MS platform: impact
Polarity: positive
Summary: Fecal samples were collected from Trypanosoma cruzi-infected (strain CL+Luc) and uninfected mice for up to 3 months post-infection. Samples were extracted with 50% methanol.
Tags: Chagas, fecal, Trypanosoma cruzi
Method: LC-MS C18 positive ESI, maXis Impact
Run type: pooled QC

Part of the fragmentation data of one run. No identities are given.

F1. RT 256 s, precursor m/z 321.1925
-----
150.0963 <100.00>
136.0805 <69.92>
108.0855 <64.01>
168.1064 <62.01>
148.0812 <33.13>
126.0968 <31.10>
178.0910 <27.00>
166.0904 <24.22>
196.1011 <23.27>
194.0860 <21.85>
83.0909 <14.72>
151.0809 <12.73>
233.1692 <9.53>
134.0645 <7.36>
-----

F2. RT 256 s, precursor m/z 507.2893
-----
382.2615 <100.00>
126.0267 <60.78>
221.1574 <48.39>
435.2593 <45.41>
383.2672 <34.84>
203.1476 <26.61>
119.0921 <17.83>
120.0875 <16.85>
185.1374 <16.67>
137.1013 <15.41>
85.0347 <14.86>
381.2772 <13.11>
121.1064 <12.89>
123.0861 <12.73>
-----

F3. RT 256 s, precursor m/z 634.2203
-----
536.2374 <100.00>
537.2409 <30.88>
554.2498 <10.46>
538.2404 <9.02>
555.2516 <3.31>
518.2279 <3.07>
539.2434 <2.43>
534.2233 <2.24>
-----

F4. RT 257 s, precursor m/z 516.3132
-----
126.0272 <100.00>
462.2693 <72.61>
337.2563 <70.51>
355.2672 <27.59>
480.2793 <27.15>
319.2461 <25.27>
463.2728 <22.40>
159.1223 <21.34>
208.0687 <20.97>
338.2602 <18.04>
161.1380 <17.03>
147.1213 <14.93>
199.1534 <11.58>
213.1679 <10.11>
-----

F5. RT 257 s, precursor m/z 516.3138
-----
126.0271 <100.00>
337.2555 <67.53>
462.2690 <53.37>
355.2665 <27.39>
480.2788 <25.49>
319.2470 <25.20>
161.1379 <24.04>
463.2731 <20.59>
208.0681 <19.64>
159.1212 <18.01>
338.2592 <17.59>
213.1676 <14.25>
199.1526 <14.20>
147.1215 <13.60>
-----

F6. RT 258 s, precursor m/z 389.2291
-----
317.1980 <100.00>
318.1975 <20.64>
331.2140 <20.07>
285.1209 <18.15>
153.0955 <13.00>
131.0910 <11.66>
86.1026 <11.56>
109.1064 <11.37>
121.1065 <10.89>
165.0943 <10.61>
95.0920 <10.22>
120.0868 <9.65>
253.0900 <9.08>
157.1046 <8.98>
-----

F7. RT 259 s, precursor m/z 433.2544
-----
361.2228 <100.00>
362.2249 <20.56>
159.0965 <4.34>
351.1867 <4.00>
180.1048 <2.75>
247.0908 <2.54>
263.0884 <2.33>
303.1836 <2.25>
-----

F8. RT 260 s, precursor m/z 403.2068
-----
331.1761 <100.00>
332.1778 <22.50>
345.1939 <9.09>
273.1693 <5.94>
120.0857 <5.26>
209.1084 <3.69>
357.1604 <3.18>
346.1921 <2.98>
159.1211 <2.59>
116.0742 <2.53>
121.1056 <2.39>
111.0855 <2.14>
143.0901 <2.14>
-----

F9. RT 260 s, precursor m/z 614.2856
-----
462.2703 <100.00>
263.1418 <40.58>
520.2713 <37.99>
502.2605 <37.89>
484.2510 <35.72>
463.2726 <32.67>
395.2580 <30.37>
242.1551 <26.46>
337.2545 <26.20>
214.1589 <25.68>
148.0089 <23.57>
536.2427 <22.03>
355.2357 <21.52>
480.2807 <21.33>
-----

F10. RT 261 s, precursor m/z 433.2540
-----
361.2225 <100.00>
362.2247 <17.66>
247.0916 <3.38>
303.1788 <2.90>
180.1068 <2.82>
229.0804 <2.70>
369.1973 <2.42>
351.1855 <2.05>
375.2389 <2.01>
-----

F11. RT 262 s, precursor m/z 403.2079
-----
331.1766 <100.00>
332.1770 <12.34>
345.1906 <10.55>
273.1714 <5.79>
226.0908 <5.13>
333.1868 <4.90>
186.1334 <4.66>
195.1146 <4.43>
201.1276 <4.43>
157.1061 <4.33>
131.0913 <4.24>
279.1767 <4.24>
120.0877 <3.81>
245.1598 <3.77>
-----

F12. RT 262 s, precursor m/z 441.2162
-----
177.0589 <100.00>
145.0332 <34.45>
178.0626 <12.31>
265.1585 <8.64>
117.0386 <4.13>
149.0646 <4.04>
146.0369 <3.43>
248.1319 <2.32>
-----

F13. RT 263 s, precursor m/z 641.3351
-----
345.1478 <100.00>
472.2468 <38.55>
346.1526 <37.11>
347.1610 <14.49>
470.2296 <10.35>
473.2506 <9.56>
639.3032 <8.87>
471.2375 <8.65>
514.2200 <4.54>
542.2531 <3.66>
516.2324 <3.31>
412.2247 <3.07>
515.2260 <3.00>
348.1608 <2.65>
-----

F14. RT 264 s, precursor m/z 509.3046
-----
384.2780 <100.00>
126.0267 <34.62>
85.0342 <32.61>
259.1942 <25.64>
385.2806 <25.18>
330.1788 <21.00>
383.2911 <15.25>
144.1064 <14.42>
297.2115 <12.90>
177.1671 <11.91>
195.1786 <11.65>
348.1872 <11.48>
343.1688 <10.50>
344.1747 <8.06>
-----

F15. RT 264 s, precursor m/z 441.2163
-----
177.0589 <100.00>
145.0329 <26.73>
178.0623 <13.38>
269.1936 <9.99>
265.1604 <7.51>
251.1825 <4.29>
117.0368 <3.71>
149.0650 <2.84>
441.2112 <2.62>
439.1772 <2.49>
146.0352 <2.47>
-----

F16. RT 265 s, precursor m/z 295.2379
-----
285.1634 <100.00>
124.0806 <85.69>
211.1271 <56.35>
164.0760 <45.61>
225.1416 <30.57>
126.0940 <29.08>
125.0870 <27.86>
136.0802 <27.76>
286.1662 <27.47>
110.0649 <26.73>
283.1446 <23.46>
212.1313 <22.34>
151.1144 <20.65>
83.0920 <19.53>
-----

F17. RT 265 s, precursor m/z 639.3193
-----
345.1471 <100.00>
346.1541 <39.75>
472.2456 <38.11>
347.1617 <17.20>
470.2362 <9.75>
473.2538 <9.31>
471.2410 <9.27>
542.2490 <7.80>
538.2396 <6.59>
514.2271 <5.80>
343.1681 <5.53>
536.2373 <5.48>
515.2267 <5.16>
180.1078 <5.08>
-----

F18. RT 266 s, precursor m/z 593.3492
-----
343.1687 <100.00>
344.1748 <57.96>
591.3199 <20.28>
468.2513 <11.54>
345.1783 <11.40>
469.2579 <8.78>
467.2430 <6.65>
466.2364 <6.40>
470.2629 <2.72>
-----

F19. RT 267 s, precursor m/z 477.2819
-----
405.2484 <100.00>
406.2527 <23.67>
351.1880 <6.68>
337.2557 <5.84>
369.2015 <5.77>
215.1464 <5.59>
407.2555 <5.59>
208.0667 <5.27>
180.1077 <5.16>
110.0791 <5.04>
187.1514 <5.01>
156.0806 <4.72>
120.0861 <4.18>
406.2056 <3.96>
-----

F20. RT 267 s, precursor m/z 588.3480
-----
343.1685 <100.00>
344.1724 <18.99>
466.2363 <6.66>
467.2427 <6.21>
468.2494 <2.23>
-----

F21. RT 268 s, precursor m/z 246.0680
-----
228.0518 <100.00>
182.0648 <19.63>
229.0556 <13.07>
212.0744 <8.59>
166.0699 <7.56>
194.0638 <7.52>
184.0794 <6.40>
167.0788 <5.24>
230.0501 <5.04>
159.0334 <4.34>
176.0570 <3.58>
213.0781 <3.24>
143.0749 <3.20>
154.0703 <3.20>
-----

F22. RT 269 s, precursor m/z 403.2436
-----
331.2127 <100.00>
332.2162 <15.75>
-----

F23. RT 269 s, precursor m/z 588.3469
-----
343.1683 <100.00>
344.1732 <20.84>
466.2363 <6.65>
467.2432 <6.37>
468.2504 <3.52>
-----

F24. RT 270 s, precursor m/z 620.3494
-----
466.2352 <100.00>
467.2411 <53.47>
206.1227 <53.03>
454.2714 <45.73>
277.1949 <36.43>
591.3195 <36.13>
373.1779 <33.20>
472.2820 <31.74>
468.2508 <30.81>
465.2252 <19.36>
464.2200 <16.11>
455.2721 <14.95>
589.3038 <12.40>
592.3248 <10.93>
-----

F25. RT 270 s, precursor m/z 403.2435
-----
331.2125 <100.00>
332.2161 <17.83>
-----

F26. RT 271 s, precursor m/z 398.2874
-----
131.0754 <100.00>
331.2123 <92.58>
103.0818 <21.67>
396.2477 <9.01>
72.0871 <7.20>
381.3139 <6.87>
364.2852 <5.54>
59.0570 <5.33>
132.0796 <5.29>
395.2419 <5.00>
201.1333 <4.96>
117.0967 <4.59>
224.1663 <4.47>
85.0695 <4.30>
-----

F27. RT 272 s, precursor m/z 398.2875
-----
331.2130 <100.00>
131.0753 <93.46>
103.0817 <28.25>
133.1042 <6.35>
396.2450 <5.95>
145.1061 <5.74>
59.0557 <4.91>
79.0595 <4.05>
132.0768 <3.66>
119.0903 <3.44>
201.1320 <3.34>
117.0940 <3.30>
143.0899 <3.30>
271.1707 <3.26>
-----

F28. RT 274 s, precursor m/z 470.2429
-----
345.1469 <100.00>
346.1507 <26.68>
261.1264 <10.73>
468.3117 <9.06>
351.1865 <4.29>
317.1498 <3.69>
369.1996 <3.65>
467.2845 <3.51>
259.1096 <3.24>
107.0914 <3.02>
147.1212 <2.97>
180.1050 <2.85>
347.1489 <2.63>
120.0850 <2.60>
-----

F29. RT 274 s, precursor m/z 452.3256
-----
110.0767 <100.00>
156.0818 <73.19>
406.3095 <64.43>
137.0649 <28.44>
450.3003 <18.00>
407.3136 <16.78>
253.1999 <11.56>
404.2917 <9.02>
133.1047 <8.79>
95.0664 <8.72>
325.1088 <8.64>
171.1219 <7.71>
408.3244 <7.56>
111.0812 <7.41>
-----

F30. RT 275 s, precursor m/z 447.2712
-----
375.2373 <100.00>
376.2434 <22.14>
253.1971 <13.41>
124.0807 <13.14>
156.0822 <6.85>
140.1123 <6.58>
145.1069 <6.44>
134.0320 <6.29>
110.0762 <5.93>
395.2940 <5.62>
369.1976 <5.58>
133.1053 <5.06>
255.2157 <4.70>
136.0681 <4.63>
-----

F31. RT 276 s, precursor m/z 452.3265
-----
156.0814 <100.00>
110.0769 <86.27>
406.3092 <65.79>
407.3141 <27.82>
253.1999 <21.89>
397.3096 <20.55>
450.2959 <19.91>
133.1065 <18.72>
147.1217 <18.64>
408.3231 <17.87>
227.1825 <16.52>
187.1536 <16.39>
449.2692 <15.95>
145.1079 <15.90>
-----

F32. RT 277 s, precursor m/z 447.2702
-----
375.2383 <100.00>
376.2413 <24.04>
140.1132 <7.74>
124.0805 <5.25>
253.1979 <4.61>
351.1852 <3.84>
136.0670 <3.73>
110.0759 <3.43>
317.1955 <3.41>
133.1055 <3.10>
369.1970 <3.06>
156.0794 <3.00>
445.2578 <2.95>
147.1213 <2.89>
-----

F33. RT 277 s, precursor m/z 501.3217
-----
245.1682 <100.00>
217.1737 <47.90>
273.1636 <46.58>
98.1020 <22.38>
246.1717 <18.62>
345.1477 <14.26>
134.1014 <13.10>
116.0757 <12.92>
218.1768 <8.70>
229.1588 <8.51>
274.1667 <7.83>
86.1021 <7.68>
363.1594 <7.29>
132.0859 <5.93>
-----

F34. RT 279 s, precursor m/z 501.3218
-----
245.1694 <100.00>
217.1746 <59.57>
273.1628 <50.15>
98.1018 <38.79>
116.0758 <19.24>
132.0860 <17.80>
86.1018 <16.24>
246.1709 <15.81>
134.1018 <12.60>
274.1659 <12.27>
218.1766 <8.90>
229.1599 <8.68>
126.0282 <6.59>
162.0604 <6.32>
-----

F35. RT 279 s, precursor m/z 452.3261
-----
156.0814 <100.00>
110.0772 <98.21>
406.3097 <83.10>
283.2039 <20.71>
397.3105 <20.05>
107.0906 <18.13>
407.3110 <18.13>
415.3218 <16.59>
408.3218 <14.59>
220.1751 <13.95>
159.1230 <13.88>
161.1383 <13.56>
253.2006 <13.31>
145.1055 <12.79>
-----

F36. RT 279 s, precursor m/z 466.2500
-----
225.1633 <100.00>
181.1382 <31.37>
345.1468 <24.78>
169.1366 <22.17>
279.1742 <20.50>
86.1024 <19.91>
112.0808 <19.07>
464.2795 <17.76>
253.1570 <14.98>
211.1492 <13.13>
273.1680 <12.54>
95.0905 <11.11>
271.2116 <10.93>
226.1672 <10.75>
-----

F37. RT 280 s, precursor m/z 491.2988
-----
419.2636 <100.00>
420.2704 <22.49>
489.3186 <5.74>
369.1978 <5.47>
351.1872 <5.18>
149.1011 <5.08>
209.1366 <4.78>
421.2700 <4.29>
247.0828 <4.10>
330.2096 <3.46>
147.1196 <3.21>
304.1925 <3.12>
133.1061 <3.09>
135.1219 <2.87>
-----

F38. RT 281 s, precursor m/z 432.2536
-----
229.0600 <100.00>
228.0520 <93.95>
230.0643 <12.19>
137.0648 <11.17>
165.0966 <9.57>
147.1210 <9.35>
185.1376 <8.97>
145.1055 <7.73>
107.0911 <7.67>
109.1061 <7.59>
417.0916 <7.48>
159.1216 <7.45>
133.1056 <7.39>
240.1100 <7.37>
-----

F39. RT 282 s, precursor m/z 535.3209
-----
410.2934 <100.00>
126.0270 <46.75>
249.1887 <39.62>
411.2956 <27.12>
409.3080 <18.08>
144.1072 <15.56>
85.0346 <12.78>
148.0089 <12.11>
462.2691 <11.86>
147.1209 <10.78>
231.1792 <9.91>
463.2838 <9.41>
121.1065 <8.55>
374.2050 <8.55>
-----

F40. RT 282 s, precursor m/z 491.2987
-----
419.2648 <100.00>
367.1330 <47.48>
420.2665 <35.06>
368.1382 <32.26>
287.1672 <15.28>
180.1063 <8.49>
304.1932 <8.33>
369.1455 <8.33>
351.1863 <6.94>
245.1524 <6.88>
120.0869 <6.40>
489.3226 <6.13>
149.1001 <6.07>
369.1976 <6.07>
-----

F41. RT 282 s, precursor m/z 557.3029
-----
554.2468 <100.00>
148.0094 <60.50>
192.1061 <46.04>
555.2513 <44.24>
498.2155 <18.53>
305.1891 <13.87>
373.2010 <13.61>
288.1965 <11.46>
536.2397 <10.13>
457.3306 <9.28>
396.1810 <9.24>
333.1833 <8.23>
144.1072 <7.64>
137.0655 <7.50>
-----

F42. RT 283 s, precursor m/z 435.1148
-----
229.0595 <100.00>
228.0522 <91.55>
216.1078 <27.20>
170.1049 <20.43>
230.0576 <19.41>
147.1204 <18.99>
293.2156 <18.10>
145.1068 <16.17>
271.2132 <13.15>
397.3168 <13.01>
242.1266 <11.83>
161.1337 <11.77>
124.0414 <11.01>
107.0892 <10.19>
-----

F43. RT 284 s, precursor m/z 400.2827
-----
85.0345 <100.00>
221.1572 <71.86>
137.0994 <49.82>
185.1374 <48.92>
203.1448 <48.03>
175.1530 <46.70>
331.2127 <31.51>
119.0926 <31.34>
133.1066 <25.27>
144.1061 <20.89>
123.0875 <19.81>
228.0517 <18.21>
121.1079 <17.68>
107.0905 <16.78>
-----

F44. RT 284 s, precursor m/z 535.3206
-----
463.2911 <100.00>
410.2920 <46.48>
126.0280 <25.90>
464.2948 <19.02>
249.1899 <16.75>
533.3079 <14.71>
411.2953 <13.86>
147.1214 <9.63>
255.1147 <8.37>
120.0872 <8.34>
213.1699 <7.67>
462.2697 <7.05>
409.3098 <6.77>
148.0091 <6.69>
-----

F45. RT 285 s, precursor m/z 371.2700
-----
353.2512 <100.00>
145.1066 <51.04>
147.1224 <47.07>
159.1211 <42.03>
259.1747 <39.67>
133.1055 <39.31>
107.0915 <38.28>
211.1527 <35.51>
245.1570 <34.45>
119.0916 <33.61>
157.1049 <31.11>
173.1367 <30.49>
252.1905 <29.79>
199.1516 <29.45>
-----

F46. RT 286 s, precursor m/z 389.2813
-----
371.2601 <100.00>
353.2495 <90.77>
159.1231 <41.80>
259.1731 <28.39>
173.1370 <25.88>
145.1064 <23.27>
143.0908 <21.26>
147.1221 <19.78>
157.1063 <18.85>
107.0917 <18.59>
197.1365 <17.66>
185.1361 <16.03>
372.2676 <15.98>
335.2432 <15.56>
-----

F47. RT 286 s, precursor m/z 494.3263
-----
312.1985 <100.00>
330.2107 <77.59>
287.1689 <68.31>
245.1573 <56.93>
258.1884 <47.29>
313.1910 <36.45>
412.2874 <31.88>
304.1935 <31.62>
376.2134 <30.54>
288.1727 <29.39>
165.0585 <27.25>
349.1727 <25.34>
491.2881 <25.02>
136.0816 <23.36>
-----

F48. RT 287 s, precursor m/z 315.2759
-----
212.2051 <100.00>
155.1482 <14.29>
213.2083 <11.46>
95.0908 <3.48>
85.1072 <2.40>
-----

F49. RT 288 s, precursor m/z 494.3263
-----
312.1985 <100.00>
330.2104 <62.16>
313.1886 <44.21>
245.1586 <42.09>
258.1895 <36.91>
287.1667 <35.89>
136.0808 <28.49>
376.2137 <27.29>
331.0836 <22.79>
304.1955 <19.86>
395.2621 <19.76>
165.0601 <19.10>
174.0968 <18.58>
412.2867 <17.68>
-----

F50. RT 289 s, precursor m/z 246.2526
-----
228.2358 <100.00>
88.0816 <55.93>
106.0915 <42.07>
70.0727 <32.36>
202.2232 <25.35>
202.0343 <20.87>
102.0966 <19.61>
93.0744 <16.55>
-----

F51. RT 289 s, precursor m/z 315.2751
-----
212.2049 <100.00>
155.1484 <17.10>
213.2082 <15.05>
229.1364 <14.05>
257.1355 <7.40>
71.0904 <3.42>
227.1235 <2.79>
156.1487 <2.57>
177.0597 <2.54>
211.1182 <2.54>
137.1417 <2.52>
212.1206 <2.47>
95.0908 <2.42>
157.1044 <2.42>
-----

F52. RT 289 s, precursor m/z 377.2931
-----
359.2707 <100.00>
342.2455 <95.75>
147.0868 <51.37>
121.1070 <41.46>
173.1011 <37.87>
225.1675 <33.98>
187.1166 <33.47>
201.0957 <32.84>
243.1776 <32.37>
271.1730 <31.03>
215.1107 <28.83>
107.0903 <28.52>
93.0750 <25.22>
151.0805 <24.33>
-----

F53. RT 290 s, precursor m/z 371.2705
-----
355.2661 <100.00>
369.2279 <45.17>
213.1679 <26.59>
159.1219 <22.90>
145.1054 <22.89>
356.2699 <17.72>
171.1206 <15.41>
199.1534 <15.08>
119.0911 <14.34>
185.1372 <13.82>
107.0906 <13.51>
105.0749 <13.20>
133.1071 <12.87>
227.1822 <12.28>
-----

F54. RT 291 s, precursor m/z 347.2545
-----
293.2156 <100.00>
275.2015 <48.58>
121.1065 <42.82>
95.0899 <29.86>
133.1046 <29.05>
145.1053 <26.05>
109.1066 <25.37>
173.1361 <21.74>
147.1222 <20.61>
135.1217 <20.13>
93.0755 <20.00>
159.1218 <19.93>
247.2108 <19.13>
81.0764 <17.85>
-----

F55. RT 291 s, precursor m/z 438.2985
-----
123.0493 <100.00>
277.1839 <74.52>
131.0752 <61.14>
85.0346 <51.52>
249.1888 <32.61>
379.2148 <20.22>
103.0800 <16.02>
278.1867 <15.92>
144.1073 <15.84>
124.0505 <12.06>
137.0647 <11.39>
163.0789 <10.46>
419.2459 <9.75>
147.1207 <9.08>
-----

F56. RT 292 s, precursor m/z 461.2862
-----
389.2537 <100.00>
390.2570 <22.09>
391.2605 <2.47>
331.2140 <2.03>
-----

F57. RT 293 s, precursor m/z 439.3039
-----
131.0752 <100.00>
103.0808 <21.53>
123.0493 <18.59>
277.1846 <15.89>
85.0347 <13.68>
231.1179 <12.16>
144.0492 <10.49>
132.0803 <7.89>
382.3212 <7.22>
315.1652 <6.16>
137.0632 <6.01>
161.1380 <5.64>
379.2158 <5.10>
95.0919 <4.82>
-----

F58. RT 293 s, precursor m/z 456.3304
-----
389.2537 <100.00>
131.0752 <38.96>
103.0813 <10.98>
454.3276 <5.28>
110.0761 <3.30>
156.0813 <2.97>
117.0963 <2.75>
331.2112 <2.37>
132.0782 <2.26>
175.1337 <2.01>
-----

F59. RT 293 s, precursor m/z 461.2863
-----
389.2536 <100.00>
390.2571 <20.90>
391.2593 <2.28>
-----

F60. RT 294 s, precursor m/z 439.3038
-----
131.0754 <100.00>
137.0644 <54.49>
103.0810 <22.13>
308.0695 <22.03>
351.0886 <19.81>
247.1233 <6.99>
132.0771 <6.83>
382.3192 <6.73>
144.0505 <6.15>
151.0800 <5.69>
250.1483 <5.11>
325.1100 <5.00>
267.1745 <4.92>
117.0958 <4.89>
-----

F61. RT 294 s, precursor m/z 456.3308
-----
389.2538 <100.00>
131.0749 <38.04>
103.0809 <9.83>
132.0796 <5.21>
351.1886 <5.11>
117.0963 <2.94>
369.1959 <2.88>
331.2150 <2.67>
333.1762 <2.58>
-----

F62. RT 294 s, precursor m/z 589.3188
-----
464.2202 <100.00>
465.2263 <91.99>
466.2344 <85.74>
421.2377 <20.78>
348.2102 <19.09>
467.2383 <17.83>
299.1421 <16.74>
406.2151 <15.55>
392.2007 <12.32>
346.1937 <8.22>
447.2166 <7.39>
422.2421 <6.21>
405.2078 <5.89>
333.1850 <5.41>
-----

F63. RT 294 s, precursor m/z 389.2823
-----
353.2512 <100.00>
335.2397 <50.54>
371.2619 <46.09>
355.2666 <40.62>
145.1064 <39.72>
159.1220 <39.18>
354.2529 <38.26>
147.1222 <26.20>
227.1483 <25.95>
371.2194 <22.25>
199.1516 <22.13>
119.0905 <21.83>
245.1548 <21.83>
135.1210 <21.47>
-----

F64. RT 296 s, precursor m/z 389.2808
-----
355.2664 <100.00>
161.1383 <45.41>
147.1216 <45.24>
261.1886 <34.38>
373.2762 <30.59>
133.1070 <28.30>
247.1733 <27.25>
159.1212 <25.39>
107.0918 <24.84>
207.1425 <23.79>
211.1514 <22.12>
119.0903 <21.33>
145.1062 <21.03>
213.1671 <18.76>
-----

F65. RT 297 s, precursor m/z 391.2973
-----
355.2668 <100.00>
147.1213 <81.10>
161.1376 <55.18>
261.1886 <44.63>
133.1061 <44.07>
207.1415 <37.94>
119.0902 <36.28>
159.1208 <31.79>
247.1730 <31.79>
373.2772 <31.62>
145.1065 <31.18>
107.0904 <30.44>
213.1669 <29.96>
105.0753 <27.64>
-----

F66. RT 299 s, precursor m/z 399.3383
-----
381.3173 <100.00>
145.1056 <39.89>
159.1218 <39.40>
213.1681 <31.79>
382.3219 <25.15>
133.1055 <24.77>
255.2135 <22.01>
227.1829 <21.81>
199.1531 <21.28>
131.0894 <19.43>
215.1845 <17.54>
119.0891 <17.02>
147.1220 <15.89>
187.1527 <14.29>
-----

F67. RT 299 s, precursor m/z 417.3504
-----
381.3186 <100.00>
399.3278 <53.91>
159.1209 <42.85>
145.1069 <34.86>
382.3209 <34.35>
255.2124 <32.64>
147.1212 <31.15>
213.1683 <27.88>
109.1066 <26.81>
199.1532 <26.22>
227.1836 <25.59>
173.1384 <24.16>
95.0907 <24.10>
133.1057 <22.95>
-----

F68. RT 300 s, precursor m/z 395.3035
-----
377.2835 <100.00>
330.2462 <86.47>
359.2726 <65.53>
245.1944 <63.48>
163.0804 <53.47>
147.0860 <48.14>
273.1884 <47.36>
360.2621 <46.73>
151.0801 <43.51>
175.0798 <42.53>
175.1172 <39.28>
161.1006 <34.35>
255.1786 <32.84>
227.1819 <29.30>
-----

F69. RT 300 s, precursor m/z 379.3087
-----
362.2729 <100.00>
344.2616 <80.46>
361.2870 <75.81>
72.0874 <69.54>
95.0913 <53.66>
109.1066 <47.52>
245.1956 <39.72>
81.0748 <36.36>
121.1057 <35.93>
345.2632 <35.53>
145.1066 <33.75>
154.0906 <30.15>
171.1201 <29.40>
93.0760 <29.32>
-----

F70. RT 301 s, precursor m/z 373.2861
-----
228.0521 <100.00>
355.2679 <18.88>
229.0550 <15.28>
159.1216 <12.99>
133.1070 <11.82>
145.1063 <11.79>
107.0901 <9.80>
119.0899 <8.58>
147.1215 <7.84>
135.1220 <7.37>
161.1376 <7.35>
247.1731 <6.92>
185.1353 <6.90>
199.1527 <6.44>
-----

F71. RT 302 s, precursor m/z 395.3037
-----
377.2828 <100.00>
330.2458 <95.36>
359.2717 <83.06>
245.1940 <68.65>
147.0848 <67.87>
273.1887 <67.68>
163.0807 <59.38>
360.2593 <54.59>
175.0805 <47.44>
151.0794 <44.48>
161.1011 <39.82>
175.1159 <35.55>
255.1789 <35.06>
119.0909 <34.25>
-----

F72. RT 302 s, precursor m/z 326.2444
-----
86.1020 <100.00>
133.1057 <88.04>
324.2367 <87.89>
132.1070 <71.04>
149.1373 <55.57>
159.1217 <51.03>
135.1220 <49.12>
107.0908 <43.24>
177.1315 <41.06>
151.1165 <32.86>
93.0757 <31.13>
131.0906 <24.12>
153.1324 <22.20>
105.0751 <20.53>
-----

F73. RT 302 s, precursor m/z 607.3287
-----
166.0907 <100.00>
291.1743 <39.55>
148.0804 <33.62>
273.1631 <22.44>
168.1061 <20.39>
293.1891 <15.80>
167.0944 <9.74>
482.2305 <8.23>
150.0972 <7.95>
275.1786 <7.26>
292.1767 <5.70>
180.1065 <5.69>
359.1650 <5.49>
149.0841 <5.35>
-----

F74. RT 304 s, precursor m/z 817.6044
-----
355.2664 <100.00>
373.2768 <64.60>
356.2696 <28.22>
374.2802 <18.87>
337.2558 <10.87>
159.1218 <4.77>
391.2873 <3.49>
357.2728 <3.34>
338.2590 <2.80>
161.1374 <2.52>
313.2198 <2.38>
343.2666 <2.38>
319.2448 <2.30>
375.2827 <2.25>
-----

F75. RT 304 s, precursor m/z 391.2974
-----
355.2661 <100.00>
159.1218 <56.88>
161.1370 <31.98>
147.1216 <30.71>
337.2553 <25.54>
356.2704 <22.88>
135.1218 <22.64>
173.1375 <21.75>
145.1060 <20.42>
133.1064 <20.26>
213.1680 <17.68>
199.1525 <17.11>
195.1426 <15.04>
109.1064 <13.48>
-----

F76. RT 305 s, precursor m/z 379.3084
-----
344.2614 <100.00>
361.2882 <95.65>
147.0854 <44.75>
245.1937 <41.77>
163.0800 <40.04>
273.1888 <39.50>
175.0797 <37.82>
151.0805 <29.49>
175.1162 <27.56>
345.2656 <21.47>
161.1010 <20.89>
255.1785 <20.26>
362.2907 <19.09>
185.1005 <17.47>
-----

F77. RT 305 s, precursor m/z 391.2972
-----
355.2665 <100.00>
159.1217 <52.83>
337.2563 <37.82>
147.1216 <33.98>
161.1374 <30.74>
135.1219 <25.17>
133.1065 <23.06>
356.2689 <21.86>
213.1680 <21.25>
145.1055 <20.91>
199.1525 <18.62>
173.1369 <18.37>
185.1371 <13.79>
119.0909 <13.66>
-----

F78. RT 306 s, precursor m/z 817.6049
-----
355.2659 <100.00>
373.2764 <68.70>
356.2693 <27.32>
374.2802 <19.23>
337.2558 <11.88>
159.1216 <5.18>
391.2864 <3.77>
357.2715 <3.31>
338.2600 <2.92>
161.1373 <2.65>
319.2451 <2.56>
313.2194 <2.39>
375.2824 <2.36>
-----

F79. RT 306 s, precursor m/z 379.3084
-----
344.2620 <100.00>
361.2885 <90.19>
147.0857 <47.97>
245.1941 <43.68>
175.0798 <40.72>
273.1885 <38.70>
163.0801 <36.55>
175.1162 <28.71>
151.0804 <28.39>
161.1008 <25.24>
255.1784 <23.11>
227.1835 <20.15>
345.2654 <19.81>
362.2901 <18.29>
-----

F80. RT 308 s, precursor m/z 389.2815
-----
353.2511 <100.00>
335.2400 <71.92>
355.2664 <57.37>
159.1216 <55.37>
145.1061 <33.86>
245.1572 <31.18>
133.1059 <30.15>
147.1218 <27.95>
371.2617 <27.76>
227.1470 <27.61>
161.1373 <26.95>
157.1064 <26.34>
317.2291 <26.20>
199.1525 <24.71>
-----

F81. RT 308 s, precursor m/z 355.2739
-----
145.1055 <100.00>
143.0908 <86.18>
157.1064 <83.54>
297.1877 <79.15>
245.1577 <73.24>
185.1368 <70.80>
235.1516 <65.67>
225.1681 <58.11>
209.1372 <57.86>
271.1731 <57.47>
159.1214 <56.54>
253.1624 <55.42>
169.1060 <46.39>
183.1217 <46.34>
-----

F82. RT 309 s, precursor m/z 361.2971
-----
324.2932 <100.00>
341.3175 <39.11>
344.2600 <31.18>
147.0859 <27.54>
325.2953 <25.56>
163.0807 <17.59>
151.0804 <16.54>
245.1930 <15.27>
175.0793 <14.36>
273.1881 <14.31>
175.1162 <13.27>
72.0880 <12.94>
81.0763 <12.35>
157.1035 <11.03>
-----

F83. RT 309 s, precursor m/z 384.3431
-----
348.2927 <100.00>
365.3186 <48.14>
349.2953 <36.50>
366.3231 <16.26>
72.0867 <12.34>
95.0918 <10.98>
330.2851 <10.71>
133.1064 <7.64>
161.1383 <6.17>
105.0752 <5.87>
147.1221 <5.60>
119.0912 <5.31>
109.1064 <4.83>
149.1361 <4.83>
-----

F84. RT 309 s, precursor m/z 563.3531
-----
438.3251 <100.00>
126.0278 <42.51>
277.2195 <42.32>
561.3385 <41.85>
439.3271 <33.23>
144.1066 <22.16>
85.0335 <18.76>
437.3437 <16.49>
135.1224 <14.62>
121.1076 <12.95>
278.2240 <12.28>
545.3316 <11.01>
379.2472 <10.14>
253.1574 <9.35>
-----

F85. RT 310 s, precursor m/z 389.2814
-----
353.2494 <100.00>
335.2399 <72.07>
355.2651 <55.62>
159.1220 <48.95>
371.2605 <38.75>
145.1059 <38.21>
147.1217 <37.84>
157.1064 <33.20>
185.1363 <28.88>
143.0903 <28.86>
119.0909 <28.74>
199.1524 <28.52>
133.1060 <27.61>
173.1371 <26.71>
-----

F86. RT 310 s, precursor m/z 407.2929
-----
353.2505 <100.00>
243.1417 <46.26>
307.2451 <43.07>
213.1675 <34.59>
371.2618 <30.64>
335.2400 <26.95>
199.1517 <20.46>
354.2528 <18.29>
197.1349 <17.47>
147.1229 <17.09>
227.1467 <14.61>
325.2580 <14.20>
145.1063 <13.72>
231.1770 <13.57>
-----

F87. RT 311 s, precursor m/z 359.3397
-----
324.2939 <100.00>
341.3195 <38.35>
325.2950 <21.85>
342.3194 <8.22>
306.2812 <8.15>
72.0879 <5.41>
147.1196 <5.17>
151.0802 <4.16>
109.1065 <3.88>
175.0821 <3.78>
133.1059 <3.74>
264.2350 <3.57>
91.0592 <3.54>
171.1208 <3.54>
-----

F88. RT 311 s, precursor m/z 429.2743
-----
85.0340 <100.00>
249.1875 <90.13>
133.1059 <42.97>
107.0909 <41.65>
203.1828 <35.46>
121.1065 <35.33>
144.1067 <33.62>
147.1224 <33.55>
135.1224 <32.08>
213.1659 <28.79>
231.1782 <28.79>
333.2070 <28.53>
95.0914 <25.22>
137.1025 <24.19>
-----

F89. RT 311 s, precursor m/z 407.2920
-----
353.2494 <100.00>
213.1673 <69.53>
371.2599 <44.36>
325.2546 <37.26>
147.1222 <34.33>
199.1516 <33.37>
159.1210 <33.15>
354.2509 <29.20>
243.1416 <28.88>
145.1068 <27.51>
227.1457 <27.51>
335.2381 <25.66>
197.1368 <23.39>
307.2453 <22.80>
-----

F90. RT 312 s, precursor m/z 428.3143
-----
249.1887 <100.00>
85.0347 <78.25>
121.1070 <59.01>
147.1230 <49.30>
144.1062 <34.01>
133.1057 <29.41>
231.1784 <27.29>
213.1686 <25.06>
159.1206 <24.48>
119.0920 <24.36>
107.0902 <24.17>
161.1376 <23.15>
137.1008 <21.48>
355.2662 <21.41>
-----

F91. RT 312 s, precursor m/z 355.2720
-----
179.0382 <100.00>
159.1216 <36.69>
145.1068 <22.58>
133.1064 <22.27>
147.1209 <18.52>
161.1366 <17.99>
173.1367 <13.26>
213.1667 <13.15>
185.1357 <12.45>
135.1213 <12.34>
131.0897 <12.30>
105.0747 <12.05>
299.0980 <11.56>
199.1533 <11.03>
-----
